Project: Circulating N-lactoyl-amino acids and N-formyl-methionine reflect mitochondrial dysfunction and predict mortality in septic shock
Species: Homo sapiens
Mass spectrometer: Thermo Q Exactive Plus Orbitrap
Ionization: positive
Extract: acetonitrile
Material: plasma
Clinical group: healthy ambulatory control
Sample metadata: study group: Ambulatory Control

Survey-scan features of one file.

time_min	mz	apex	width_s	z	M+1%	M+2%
1.72	534.294	4.4e5	8	-	-	-
1.72	504.307	2.9e5	5	-	-	-
1.72	989.655	2.2e5	4	-	-	-
1.72	558.294	2.0e5	6	-	-	-
1.72	416.316	1.1e5	5	-	-	-
1.74	330.264	3.8e5	6	-	-	-
1.74	500.276	1.8e5	6	-	-	-
1.74	516.306	1.3e5	5	-	-	-
1.76	340.248	2.5e5	6	-	-	-
1.76	790.573	6.9e4	13	-	-	-
1.76	414.321	6.9e4	5	-	-	-
1.78	175.086	5.5e5	30	-	-	-
1.78	87.398	3.2e5	7	-	-	-
1.78	844.653	1.9e5	26	1	50	24
1.78	818.636	1.4e5	25	1	55	-
1.78	90.065	1.1e5	10	-	-	-
1.78	476.276	1.1e5	5	-	-	-
1.78	184.060	8.0e4	12	-	-	-
1.78	132.044	7.3e4	13	-	-	-
1.78	337.142	7.0e4	46	-	-	-
1.78	798.596	6.5e4	8	-	-	-
1.78	800.614	6.3e4	19	-	-	-
1.78	87.055	5.4e4	19	-	-	-
1.78	878.697	5.0e4	20	-	-	-
1.78	199.001	5.0e4	41	-	-	-
1.78	217.107	4.3e4	22	-	-	-
1.80	195.113	2.1e5	7	-	-	-
1.80	540.365	1.9e5	11	-	-	-
1.80	145.076	1.8e5	13	-	-	-
1.80	787.663	1.2e5	6	-	-	-
1.80	132.102	1.1e5	8	-	-	-
1.80	842.635	9.2e4	10	-	-	-
1.80	728.578	6.3e4	5	-	-	-
1.80	869.655	6.3e4	5	-	-	-
1.80	399.345	5.4e4	8	-	-	-
1.80	365.232	5.0e4	6	-	-	-
1.80	170.071	4.3e4	12	-	-	-
1.80	151.087	4.2e4	28	-	-	-
1.80	429.376	4.1e4	7	-	-	-
1.82	400.342	9.2e5	7	1	22	-
1.82	218.092	7.4e5	13	1	13	-
1.82	144.102	6.3e5	11	1	7	-
1.82	424.342	6.0e5	7	1	25	-
1.82	676.546	4.8e5	7	-	-	-
1.82	673.527	3.3e5	7	1	45	-
1.82	72.081	3.1e5	8	-	-	-
1.82	100.071	2.5e5	7	-	-	-
1.82	97.040	2.2e5	10	-	-	-
1.82	408.179	1.3e5	7	-	-	-
1.82	315.134	1.3e5	8	-	-	-
1.82	725.556	1.0e5	7	-	-	-
1.82	464.282	8.8e4	10	-	-	-
1.82	154.086	8.4e4	11	-	-	-
1.82	100.081	8.1e4	6	-	-	-
1.82	452.277	7.4e4	7	-	-	-
1.82	628.536	7.2e4	5	-	-	-
1.82	175.034	7.2e4	7	-	-	-
1.82	868.653	6.9e4	16	-	-	-
1.82	422.326	6.5e4	7	-	-	-
1.82	102.055	6.5e4	24	-	-	-
1.82	581.238	5.9e4	24	-	-	-
1.82	815.690	5.9e4	37	-	-	-
1.82	500.304	5.9e4	17	-	-	-
1.82	124.050	5.8e4	8	-	-	-
1.82	798.631	4.6e4	11	-	-	-
1.82	172.097	4.4e4	79	-	-	-
1.82	124.076	4.2e4	7	-	-	-
1.82	75.059	4.0e4	5	-	-	-
1.84	398.326	3.3e5	7	1	26	-
1.84	396.311	1.6e5	6	1	32	-
1.84	182.069	1.5e5	8	-	-	-
1.84	723.540	9.7e4	6	-	-	-
1.84	442.160	8.5e4	19	-	-	-
1.84	386.326	6.5e4	5	-	-	-
1.84	805.554	6.1e4	17	-	-	-
1.84	482.295	5.7e4	10	-	-	-
1.84	648.514	5.0e4	5	-	-	-
1.84	256.263	3.6e4	10	-	-	-
1.86	372.310	4.3e5	8	1	25	-
1.86	86.060	2.9e5	12	-	-	-
1.86	199.144	2.3e5	7	-	-	-
1.86	192.159	1.5e5	14	-	-	-
1.86	141.102	1.5e5	10	-	-	-
1.86	394.295	1.4e5	7	-	-	-
1.86	142.086	1.2e5	18	-	-	-
1.86	182.081	1.1e5	13	-	-	-
1.86	332.156	9.7e4	7	-	-	-
1.86	196.097	5.6e4	10	-	-	-
1.86	582.245	5.5e4	30	-	-	-
1.86	155.107	5.0e4	14	-	-	-
1.86	115.087	4.4e4	6	-	-	-
1.86	109.101	3.9e4	41	-	-	-
1.88	480.344	9.2e5	26	-	-	-
1.88	88.076	3.9e5	40	-	-	-
1.88	331.205	1.2e5	12	-	-	-
1.88	115.050	1.1e5	10	-	-	-
1.88	552.402	1.0e5	10	-	-	-
1.88	185.103	9.0e4	11	-	-	-
1.88	874.783	7.1e4	22	1	77	-
1.88	413.125	6.3e4	10	-	-	-
1.88	388.305	6.2e4	7	-	-	-
1.88	149.071	5.0e4	34	-	-	-
1.88	208.133	4.9e4	24	-	-	-
1.88	95.085	4.5e4	17	-	-	-
1.88	222.098	4.1e4	7	-	-	-
1.88	118.068	4.0e4	14	-	-	-
1.88	117.102	3.5e4	12	-	-	-
1.90	368.279	5.8e5	25	-	-	-
1.90	213.098	4.1e5	12	-	-	-
1.90	187.144	1.3e5	13	-	-	-
1.90	129.139	7.8e4	10	-	-	-
1.90	205.086	6.3e4	84	-	-	-
1.90	112.076	5.4e4	18	-	-	-
1.90	73.076	4.9e4	23	-	-	-
1.90	85.028	4.8e4	20	-	-	-
1.90	590.321	4.3e4	16	-	-	-
1.90	828.550	4.3e4	7	-	-	-
1.92	512.334	2.8e5	10	-	-	-
1.92	592.469	5.3e4	16	-	-	-
1.92	582.296	4.9e4	18	-	-	-
1.92	161.018	4.1e4	13	-	-	-
1.92	144.066	3.1e4	6	-	-	-
1.94	566.321	2.3e5	14	1	30	-
1.94	562.327	1.5e5	13	1	35	-
1.94	178.089	1.3e5	12	-	-	-
1.94	583.427	8.2e4	12	-	-	-
1.94	269.113	6.6e4	12	-	-	-
1.94	549.375	6.5e4	8	-	-	-
1.94	183.065	5.9e4	11	-	-	-
1.94	124.052	5.1e4	11	-	-	-
1.94	298.097	4.9e4	12	-	-	-
1.94	843.639	4.3e4	13	-	-	-
1.94	539.389	3.7e4	29	-	-	-
1.94	146.980	3.3e4	16	-	-	-
1.94	220.108	3.2e4	8	-	-	-
1.96	80.049	6.9e5	6	-	-	-
1.96	300.201	9.3e4	20	-	-	-
1.96	227.175	4.2e4	14	-	-	-
1.98	146.060	1.8e5	18	-	-	-
1.98	98.060	9.1e4	39	-	-	-
1.98	168.065	6.0e4	19	-	-	-
1.98	256.175	5.9e4	13	-	-	-
2.00	102.091	3.7e5	20	-	-	-
2.00	72.081	3.2e5	10	-	-	-
2.00	195.123	2.9e5	11	-	-	-
2.00	239.149	1.8e5	13	-	-	-
2.00	245.194	1.4e5	23	-	-	-
2.00	520.308	1.3e5	8	-	-	-
2.00	302.214	1.2e5	28	-	-	-
2.00	581.410	9.4e4	11	-	-	-
2.00	602.392	8.6e4	16	-	-	-
2.00	344.227	7.4e4	16	-	-	-
2.00	131.090	3.1e4	33	-	-	-
2.00	153.091	3.0e4	10	-	-	-
2.02	243.181	3.8e5	13	1	14	-
2.02	151.096	1.6e5	12	-	-	-
2.02	227.183	1.5e5	24	-	-	-
2.02	414.336	1.1e5	29	-	-	-
2.02	169.122	9.0e4	13	-	-	-
2.02	352.165	8.3e4	29	-	-	-
2.02	223.084	7.1e4	12	-	-	-
2.02	155.081	6.6e4	34	-	-	-
2.02	388.254	5.9e4	17	-	-	-
2.02	876.798	5.3e4	33	-	-	-
2.02	389.257	3.3e4	13	-	-	-
2.02	123.117	3.3e4	11	-	-	-
2.02	158.096	3.2e4	16	-	-	-
2.02	151.112	3.2e4	14	-	-	-
2.04	165.066	7.1e4	8	-	-	-
2.04	476.331	3.9e4	7	-	-	-
2.04	126.055	3.2e4	18	-	-	-
2.06	125.107	2.8e5	14	-	-	-
2.06	87.398	7.8e4	11	-	-	-
2.06	207.076	6.5e4	13	-	-	-
2.06	786.538	6.4e4	13	-	-	-
2.06	432.280	5.8e4	11	-	-	-
2.06	296.135	4.2e4	12	-	-	-
2.06	172.152	4.1e4	27	-	-	-
2.06	495.967	3.9e4	12	-	-	-
2.06	168.123	3.1e4	7	-	-	-
2.08	126.091	8.4e5	10	1	6	-
2.08	207.110	2.9e5	12	-	-	-
2.08	86.096	2.5e5	6	-	-	-
2.08	904.590	1.8e5	10	1	58	22
2.08	143.118	1.5e5	13	-	-	-
2.08	627.534	1.2e5	8	1	55	-
2.08	186.125	7.9e4	11	-	-	-
2.08	167.081	4.5e4	11	-	-	-
2.08	166.086	3.8e4	18	-	-	-
2.10	79.021	1.2e5	11	-	-	-
2.10	475.328	1.2e5	13	-	-	-
2.10	266.172	8.9e4	23	-	-	-
2.10	174.112	6.7e4	20	-	-	-
2.10	658.286	6.1e4	18	-	-	-
2.10	227.139	6.0e4	17	-	-	-
2.10	780.455	5.9e4	10	-	-	-
2.10	198.185	4.6e4	20	-	-	-
2.10	178.035	4.3e4	68	-	-	-
2.10	313.153	3.7e4	17	-	-	-
2.10	327.008	3.4e4	78	-	-	-
